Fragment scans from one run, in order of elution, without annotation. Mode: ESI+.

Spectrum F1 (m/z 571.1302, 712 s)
over 70% | 571.127
10 to 30% | 301.058	543.103
up to 10% | 134.969	173.150	209.005	211.042	215.994	224.064	240.253	253.100	273.166	300.061	341.013	346.966	507.150	545.017	545.092

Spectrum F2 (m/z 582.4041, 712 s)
over 70% | 582.402
up to 10% | 214.149	218.033	231.214	234.085	243.170	312.906	313.205	415.033	443.293	444.318	468.211	539.162	571.401	571.914	579.422	579.915

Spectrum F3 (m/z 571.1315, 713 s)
over 70% | 571.130
up to 10% | 115.111	117.089	149.039	173.153	208.146	214.155	243.172	299.060	301.057	311.222	353.243	505.097	507.106	543.097	544.100	546.094	568.375

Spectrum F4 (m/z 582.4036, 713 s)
over 70% | 582.405
up to 10% | 81.032	151.092	185.130	185.150	246.987	301.818	315.941	342.012	359.028	403.071	408.363	432.083	440.923	487.335	513.815	579.411	579.658

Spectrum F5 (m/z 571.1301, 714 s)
over 70% | 571.131
up to 10% | 81.031	117.093	173.155	185.132	214.148	225.044	231.192	249.202	275.217	301.061	345.977	386.218	459.221	504.109	541.867	543.105	545.094

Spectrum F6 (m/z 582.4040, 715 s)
over 70% | 582.403
30 to 70% | 579.153
10 to 30% | 554.047	580.159
up to 10% | 81.030	214.153	231.200	237.127	359.026	392.199	460.985	497.289	510.699	566.278	579.405	579.651	580.319	580.629

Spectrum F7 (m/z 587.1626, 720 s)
over 70% | 587.160
10 to 30% | 506.100
up to 10% | 87.031	133.975	173.156	224.044	225.173	267.998	271.974	281.059	310.305	357.073	359.028	521.132	570.282	583.907	584.358	585.105

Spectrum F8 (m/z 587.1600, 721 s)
over 70% | 587.165
up to 10% | 127.036	223.060	233.173	294.208	299.062	300.059	301.070	337.913	354.863	373.089	378.287	417.273	505.107	522.154	580.913	582.399	585.403

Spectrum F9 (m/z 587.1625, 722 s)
over 70% | 587.160
10 to 30% | 91.053	188.081	192.990	207.040	208.097	229.142	237.988	287.005	301.057	315.174	373.083	441.305	517.738	585.421
up to 10% | 286.986	316.178	585.457

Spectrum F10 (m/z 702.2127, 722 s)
over 70% | 225.039	299.062	371.097
30 to 70% | 223.063	281.050	285.009	297.077	300.061	355.068	372.100	445.116
10 to 30% | 149.043	266.992	268.979	283.035	356.065	359.028	429.085

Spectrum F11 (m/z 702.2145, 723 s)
over 70% | 223.063	225.042	299.062	355.071	371.100
30 to 70% | 285.010	372.100	429.086
10 to 30% | 167.053	224.066	267.001	281.050	300.062	356.072	359.023	373.100	445.115	447.116

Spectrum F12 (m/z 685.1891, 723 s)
over 70% | 285.010	299.060	355.071
30 to 70% | 149.044	167.056	223.065	225.042	356.069	359.029	371.101	429.092	430.089	445.118
10 to 30% | 207.031	267.001	268.977	357.067	360.026

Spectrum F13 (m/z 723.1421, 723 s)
over 70% | 723.142
10 to 30% | 153.057	176.042	225.041	393.189	454.043	719.500	721.230	721.526
up to 10% | 111.044	140.038	165.048	256.921	297.993	358.279	429.086	702.307	721.142

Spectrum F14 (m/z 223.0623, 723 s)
over 70% | 209.010	223.065
30 to 70% | 159.945	207.021
10 to 30% | 80.949	96.936	102.946	139.922	155.980	171.967	177.948	185.887	191.008	200.970	208.031	210.018	210.991	221.092

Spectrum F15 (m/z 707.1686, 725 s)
over 70% | 707.169
up to 10% | 223.060	224.064	285.007	286.014	299.064	300.061	355.073	356.069	357.067	359.027	371.096	372.107	373.101	431.085	447.117	448.119	705.468

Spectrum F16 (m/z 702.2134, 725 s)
over 70% | 371.101
30 to 70% | 223.065	225.040	299.059	355.066	359.028
10 to 30% | 227.026	281.053	284.816	285.007	297.086	301.057	356.075	357.077	372.091	374.103	429.092	445.114

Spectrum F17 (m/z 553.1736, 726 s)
over 70% | 553.174
up to 10% | 173.984	191.139	197.075	209.018	249.068	292.130	311.241	346.878	382.955	384.738	461.067	462.730	508.410	533.292	536.995	550.627	551.001

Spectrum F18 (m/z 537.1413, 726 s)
over 70% | 537.145
10 to 30% | 107.966	123.054	140.073	209.029	229.028	269.998	291.121	361.029
up to 10% | 215.984	284.822	285.016	349.225	362.016	373.085	389.193	423.730	494.813

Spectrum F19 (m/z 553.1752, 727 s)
over 70% | 553.175
up to 10% | 173.154	215.997	217.115	246.737	271.915	277.928	282.289	378.833	384.739	457.748	514.920	523.826	527.991	528.987	535.486	536.994	550.630

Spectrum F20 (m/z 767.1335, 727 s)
over 70% | 767.134
10 to 30% | 506.093
up to 10% | 166.127	184.124	203.898	229.908	269.170	282.977	296.887	299.050	344.974	355.060	390.140	431.047	478.963	564.074	585.118	739.196

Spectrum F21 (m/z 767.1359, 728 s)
over 70% | 767.132
up to 10% | 87.963	115.075	117.088	198.988	209.110	217.170	226.038	302.707	348.940	351.802	433.059	564.082	565.078	566.071	581.119	764.917	765.456

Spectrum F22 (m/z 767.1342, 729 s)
over 70% | 767.135
up to 10% | 153.986	175.130	214.052	223.066	282.048	331.260	355.072	375.200	405.227	433.078	491.051	508.866	563.093	565.358	583.099	707.139	754.988

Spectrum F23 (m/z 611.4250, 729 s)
over 70% | 611.424
10 to 30% | 139.075
up to 10% | 166.126	169.044	173.154	185.130	366.812	372.240	373.102	447.812	450.299	518.946	519.109	569.962	571.658	579.361	608.928	609.321

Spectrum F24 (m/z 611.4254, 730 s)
over 70% | 611.423
up to 10% | 80.946	81.028	116.115	137.091	173.139	185.123	214.960	243.172	245.203	330.734	567.341	608.221	608.943	609.098	609.195	609.416	609.843

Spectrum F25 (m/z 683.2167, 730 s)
over 70% | 683.218
10 to 30% | 300.919	344.785	357.071	472.859	506.415	575.339
up to 10% | 216.182	227.042	231.104	252.920	356.070	386.920	405.218	520.803	525.177	539.448	638.979

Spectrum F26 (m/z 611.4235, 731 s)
over 70% | 611.420
up to 10% | 152.063	168.030	185.132	214.157	243.174	271.811	356.030	441.274	482.791	533.386	550.323	553.735	571.026	600.442	608.185	609.362	609.420

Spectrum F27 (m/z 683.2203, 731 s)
over 70% | 683.222
10 to 30% | 253.178	335.165	359.023	489.344	491.382	508.419	553.193	598.393	644.189	680.540	681.262
up to 10% | 218.874	225.057	424.282	472.151	506.093	680.162

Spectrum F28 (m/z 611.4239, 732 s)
over 70% | 611.425
up to 10% | 81.028	185.134	207.007	209.897	215.995	231.200	291.233	301.220	303.223	344.084	402.976	442.318	548.171	608.180	608.962	609.209	609.471

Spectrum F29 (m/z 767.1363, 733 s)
over 70% | 767.134
up to 10% | 87.044	91.054	215.995	223.063	225.039	270.016	297.083	355.075	371.105	372.100	400.976	441.305	477.808	490.070	683.480	763.508	763.983

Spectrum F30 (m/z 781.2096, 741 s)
over 70% | 779.205
30 to 70% | 781.209
10 to 30% | 779.499
up to 10% | 157.072	196.003	225.043	263.232	303.025	357.995	371.112	373.100	451.350	556.242	619.433	711.490	778.484	778.521	779.013

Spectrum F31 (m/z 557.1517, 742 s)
over 70% | 557.153
up to 10% | 111.047	205.092	223.066	225.027	225.063	228.045	281.049	287.008	340.023	355.077	356.065	357.071	361.029	374.103	536.995	554.347	555.385

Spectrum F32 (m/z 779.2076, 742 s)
over 70% | 779.209
10 to 30% | 165.085	175.136	205.950	209.040	242.092	299.067	300.066	357.059	358.059	360.026	371.097	441.299	445.124	446.122	448.112	495.306	777.537

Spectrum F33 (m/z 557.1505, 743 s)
over 70% | 557.150
up to 10% | 225.035	226.044	227.041	268.004	268.999	286.002	287.001	299.057	301.067	356.082	357.068	358.078	361.014	413.881	424.731	431.080	448.158

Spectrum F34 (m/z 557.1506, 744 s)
over 70% | 557.148
up to 10% | 91.056	179.967	203.091	223.058	224.068	225.047	238.984	239.082	282.840	285.015	289.012	300.060	301.059	301.095	307.136	357.078	373.103

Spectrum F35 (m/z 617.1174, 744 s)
over 70% | 617.117
up to 10% | 209.026	225.043	226.054	267.995	282.057	283.027	291.212	297.082	298.076	299.061	300.058	301.068	302.052	355.068	356.067	357.065	359.070

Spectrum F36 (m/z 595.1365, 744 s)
over 70% | 299.061
30 to 70% | 225.044	355.070
10 to 30% | 223.062	224.068	267.002	281.050	283.028	297.082	298.081	300.063
up to 10% | 209.010	227.029	270.978	285.009	301.058	356.070	357.061

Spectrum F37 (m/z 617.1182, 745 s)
over 70% | 617.116
up to 10% | 117.090	223.061	224.063	225.043	226.046	227.042	285.039	297.083	298.078	299.061	300.057	301.056	302.054	355.068	356.072	357.069	358.067

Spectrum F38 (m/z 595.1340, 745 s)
over 70% | 299.061
30 to 70% | 223.064	297.080	355.069
10 to 30% | 225.042	265.018	267.004	281.049	285.010	300.058	301.064	356.068	371.097
up to 10% | 224.060	227.030	282.053	283.028	286.006

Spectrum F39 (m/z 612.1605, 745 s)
over 70% | 225.042	297.082	299.061	355.069
30 to 70% | 223.063	285.014
10 to 30% | 190.999	207.028	226.044	266.996	281.048	283.032	287.008	298.083	300.063	301.064	356.067	371.101

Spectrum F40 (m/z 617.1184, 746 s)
over 70% | 617.117
up to 10% | 169.026	173.169	225.066	227.040	251.909	262.185	267.008	267.998	268.047	285.025	298.084	299.067	300.058	304.057	355.072	358.073	373.103

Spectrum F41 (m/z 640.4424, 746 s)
over 70% | 640.441
up to 10% | 81.033	165.011	173.156	185.133	193.141	214.150	215.149	232.993	251.139	266.016	359.267	365.272	403.964	441.043	460.716	503.337	626.295

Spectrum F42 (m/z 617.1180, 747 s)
over 70% | 617.115
10 to 30% | 223.064	225.040	225.060	299.076	356.070	357.061
up to 10% | 207.028	209.031	227.041	229.020	269.000	297.084	298.089	300.060	301.055	302.075	433.142

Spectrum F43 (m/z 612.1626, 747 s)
over 70% | 223.062	225.042	299.060
30 to 70% | 285.013	355.065
10 to 30% | 209.011	226.045	227.047	281.050	283.026	297.084	300.059	301.057	356.077	359.030	371.099	373.079	612.158

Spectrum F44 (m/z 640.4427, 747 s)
over 70% | 640.446
up to 10% | 81.032	90.975	99.039	173.148	214.150	270.164	371.104	386.901	403.204	416.017	420.978	430.290	437.272	584.082	601.420	637.469	637.956

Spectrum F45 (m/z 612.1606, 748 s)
over 70% | 299.058
30 to 70% | 223.059	225.042	283.036	297.082	355.072	357.070	372.107
10 to 30% | 207.031	227.036	281.055	282.058	285.005	300.056	300.082	356.075	373.087	431.222

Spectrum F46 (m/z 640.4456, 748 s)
over 70% | 640.446
up to 10% | 173.148	211.093	214.152	229.058	264.163	301.230	359.132	371.204	388.242	389.070	429.284	487.341	518.856	564.383	601.504	621.412	638.645

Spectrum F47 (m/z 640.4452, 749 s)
over 70% | 640.445
up to 10% | 81.026	102.100	153.083	185.133	198.858	214.152	239.090	302.710	325.170	384.258	405.398	467.374	559.375	632.949	637.308	637.433	638.231

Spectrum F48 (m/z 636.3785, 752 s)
over 70% | 636.376
30 to 70% | 467.379
10 to 30% | 95.082	145.072	151.085	155.044	186.125	214.140	215.993	290.068	290.087	380.281	383.247	496.392	633.364	633.433	633.935	634.418

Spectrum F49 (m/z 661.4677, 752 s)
over 70% | 661.462
up to 10% | 81.034	85.100	125.128	173.113	191.907	265.188	302.205	346.781	371.259	385.184	405.973	454.706	477.817	489.352	640.437	658.489	659.368

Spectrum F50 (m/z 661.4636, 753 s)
over 70% | 661.467
10 to 30% | 545.393
up to 10% | 133.094	216.000	282.057	300.063	383.253	405.237	405.277	467.372	489.350	494.888	529.734	531.407	533.411	615.383	618.392	658.466

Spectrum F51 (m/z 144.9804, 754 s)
over 70% | 121.965
10 to 30% | 131.959	144.981
up to 10% | 133.957

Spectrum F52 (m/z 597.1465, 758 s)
over 70% | 597.148
up to 10% | 178.123	218.147	222.087	223.061	226.038	281.051	299.063	300.063	300.809	301.061	469.381	493.071	552.137	577.091	577.157	577.222	578.160

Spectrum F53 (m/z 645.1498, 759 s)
over 70% | 645.149
10 to 30% | 299.059	357.066
up to 10% | 196.972	285.002	303.067	329.178	355.049	356.074	358.059	358.927	359.076	372.259	436.745	579.125	617.119	619.105	642.204

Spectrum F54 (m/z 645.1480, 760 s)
over 70% | 645.151
30 to 70% | 357.059
10 to 30% | 175.136	220.027	222.090	267.999	285.009	301.065	346.798	355.066	356.066	358.067	359.014	479.130	527.894	617.160	642.033	642.494

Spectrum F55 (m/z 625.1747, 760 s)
over 70% | 625.184
10 to 30% | 149.136	163.147	299.061	373.230	404.334	553.214	623.188
up to 10% | 171.136	226.044	280.027	285.810	300.050	341.018	349.179	415.301	596.160	622.436

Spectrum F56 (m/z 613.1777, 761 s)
over 70% | 613.176
up to 10% | 150.998	152.968	207.036	249.993	277.106	279.107	299.036	322.142	357.222	373.123	374.096	432.988	530.214	568.829	607.605	611.207	611.394

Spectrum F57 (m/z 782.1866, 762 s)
over 70% | 782.189
up to 10% | 91.054	204.913	216.005	223.090	226.044	286.989	299.066	300.061	301.054	341.207	371.102	373.096	429.090	778.556	779.478	779.525	780.490

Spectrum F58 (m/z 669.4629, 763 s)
over 70% | 669.463
10 to 30% | 115.108	243.179
up to 10% | 200.990	293.145	311.282	331.211	369.256	371.260	440.828	447.277	471.847	585.657	603.378	651.515	666.993	667.197	667.501

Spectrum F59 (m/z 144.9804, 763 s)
over 70% | 121.964
10 to 30% | 123.963	131.960	144.980
up to 10% | 133.958

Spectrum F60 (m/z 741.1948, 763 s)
over 70% | 299.060
30 to 70% | 239.090	300.059	359.028	429.087
10 to 30% | 149.044	167.054	225.041	281.049	285.013	301.055	326.961	344.981	355.068	356.076	415.036	503.104	504.099

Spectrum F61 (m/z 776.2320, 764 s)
over 70% | 299.061	371.100
30 to 70% | 223.062	225.044	285.009	355.069	359.025	372.101	429.087	445.117
10 to 30% | 266.998	281.051	297.081	300.058	341.014	356.068	357.067	373.097

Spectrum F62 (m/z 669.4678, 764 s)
over 70% | 669.468
up to 10% | 99.081	115.109	151.013	194.118	223.062	243.019	243.178	301.210	302.217	302.825	418.013	420.168	447.287	485.344	495.395	535.124	562.355

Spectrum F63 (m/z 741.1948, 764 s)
over 70% | 299.061
30 to 70% | 149.043	167.055	225.041	239.092	300.061	359.025	503.105
10 to 30% | 281.050	283.032	285.009	344.976	355.069	415.034	429.091	431.086	504.105	505.102

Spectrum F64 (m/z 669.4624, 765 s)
over 70% | 669.468
up to 10% | 115.107	139.965	147.112	159.151	162.908	271.143	272.195	290.823	311.296	312.216	312.305	420.994	430.089	444.337	452.811	592.919	666.988

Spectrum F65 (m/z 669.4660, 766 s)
over 70% | 669.468
up to 10% | 115.109	117.119	151.012	173.156	190.900	214.152	272.211	319.254	337.263	355.277	365.996	450.901	534.883	612.592	647.239	661.650	667.457

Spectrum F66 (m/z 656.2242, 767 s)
over 70% | 355.069
30 to 70% | 149.042	239.098	299.061	356.070	371.103
10 to 30% | 91.055	115.110	223.043	223.061	225.041	266.999	285.011	297.080	372.103	373.086	445.120	446.119

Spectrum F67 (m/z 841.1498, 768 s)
over 70% | 841.156
10 to 30% | 372.095
up to 10% | 173.991	356.049	373.103	417.035	418.998	419.996	491.052	565.075	786.518	818.361	834.609	837.551	839.175	839.515	839.562	839.631

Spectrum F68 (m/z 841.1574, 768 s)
over 70% | 841.153
up to 10% | 257.233	284.809	371.095	373.100	385.948	418.997	420.028	473.702	476.002	564.075	565.003	565.062	581.066	837.559	838.085	838.550	839.159

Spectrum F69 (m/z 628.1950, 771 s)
over 70% | 628.194
10 to 30% | 190.909	225.039	227.041	238.121	271.153	288.013	485.118	625.231
up to 10% | 168.035	229.040	249.078	286.816	293.133	298.275	425.756	464.194	540.350

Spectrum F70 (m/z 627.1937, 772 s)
over 70% | 627.194
up to 10% | 193.001	207.028	210.017	219.104	225.046	226.042	227.026	235.113	280.198	291.126	292.120	293.115	373.104	589.735	624.227	625.171	625.233

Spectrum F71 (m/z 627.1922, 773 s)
over 70% | 627.192
up to 10% | 190.900	208.033	225.038	226.039	227.042	268.995	291.125	292.130	293.125	294.126	299.065	300.064	301.059	372.100	373.095	623.231	625.229

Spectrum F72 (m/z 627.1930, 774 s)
over 70% | 627.193
10 to 30% | 625.229
up to 10% | 185.066	190.899	192.901	218.110	225.043	226.050	227.038	237.110	291.130	293.128	373.092	624.197	624.242	624.410	625.199	625.445

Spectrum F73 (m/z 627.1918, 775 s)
over 70% | 627.189
10 to 30% | 123.035	150.043	283.051	284.815	299.059	506.110
up to 10% | 224.058	226.065	227.043	267.017	298.084	301.053	304.246	373.097	505.113	624.419	625.158

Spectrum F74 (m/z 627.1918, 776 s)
over 70% | 627.192
10 to 30% | 191.898	299.061	301.045	373.082	625.401
up to 10% | 107.082	168.059	225.032	227.043	311.884	347.968	505.103	506.077	601.661	606.953	624.410	624.931

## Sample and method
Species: Citrus sinensis
Instrument: maXis 4G
Extract: ethanol
Strain: Valencia orange
Material: leaf
Study: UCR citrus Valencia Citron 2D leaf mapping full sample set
